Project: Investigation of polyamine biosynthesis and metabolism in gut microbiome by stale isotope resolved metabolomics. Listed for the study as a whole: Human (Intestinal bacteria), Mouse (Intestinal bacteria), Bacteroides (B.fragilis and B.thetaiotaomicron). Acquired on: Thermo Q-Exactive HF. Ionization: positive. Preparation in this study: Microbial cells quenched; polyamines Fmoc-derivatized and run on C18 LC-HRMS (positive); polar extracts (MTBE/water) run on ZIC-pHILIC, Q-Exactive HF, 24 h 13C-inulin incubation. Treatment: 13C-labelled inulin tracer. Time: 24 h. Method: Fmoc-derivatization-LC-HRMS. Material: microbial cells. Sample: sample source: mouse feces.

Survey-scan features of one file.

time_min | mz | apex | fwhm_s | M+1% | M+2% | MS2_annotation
20.44 | 128.9508 | 4.2e6 | 2 | 2 | 1 |
20.44 | 149.0232 | 4.1e6 | 2 | - | - |
20.45 | 107.0493 | 1.1e7 | 6 | - | - |
20.45 | 104.0497 | 6.1e6 | 6 | - | - |
20.45 | 101.0600 | 5.8e6 | 3 | 6 | - |
20.45 | 158.9612 | 4.4e6 | 2 | 3 | 1 |
20.61 | 101.0600 | 6.4e6 | 4 | - | - |
20.67 | 107.0493 | 1.3e7 | 9 | - | - |
20.67 | 104.0497 | 7.0e6 | 8 | - | - |
20.67 | 99.0807 | 6.7e6 | 10 | - | - |
20.70 | 107.0493 | 1.6e7 | 3 | - | - |
20.70 | 158.9611 | 4.7e6 | 4 | 3 | - |
20.70 | 128.9508 | 4.4e6 | 4 | 3 | - |
21.40 | 107.0493 | 1.2e7 | 5 | - | - |
21.40 | 101.0600 | 4.6e6 | 3 | - | - |
21.41 | 99.0808 | 6.6e6 | 4 | - | - |
21.41 | 89.0601 | 4.2e6 | 4 | - | - |
21.45 | 99.0807 | 8.4e6 | 2 | 7 | - |
21.45 | 130.1589 | 1.5e7 | 8 | - | - | C8H20N+
21.45 | 101.0599 | 8.3e6 | 6 | - | - |
21.49 | 99.0807 | 7.5e6 | 2 | - | - |
21.52 | 107.0493 | 1.5e7 | 4 | - | - |
21.52 | 99.0807 | 6.9e6 | 2 | - | - |
21.57 | 99.0807 | 8.8e6 | 5 | - | - |
21.57 | 297.0820 | 5.7e6 | 7 | - | - |
21.64 | 104.0497 | 1.0e7 | 15 | - | - |
21.64 | 158.9610 | 5.8e6 | 1 | 3 | - |
21.64 | 107.0493 | 1.8e7 | 6 | - | - |
21.64 | 128.9506 | 6.0e6 | 1 | 2 | - |
21.64 | 297.0819 | 5.8e6 | 1 | - | - |
21.64 | 89.0601 | 5.1e6 | 2 | 5 | - |
21.70 | 158.0026 | 7.3e6 | 8 | 5 | 1 |
21.70 | 158.9611 | 6.1e6 | 4 | 3 | - |
21.73 | 281.0501 | 5.6e6 | 2 | - | - |
21.74 | 107.0493 | 2.1e7 | 2 | - | - |
21.74 | 104.0497 | 1.2e7 | 2 | - | - |
21.74 | 99.0807 | 1.1e7 | 2 | - | - |
21.74 | 101.0599 | 1.0e7 | 2 | - | - |
21.74 | 128.9507 | 7.4e6 | 10 | - | - |
21.74 | 89.0601 | 6.0e6 | 3 | - | - |
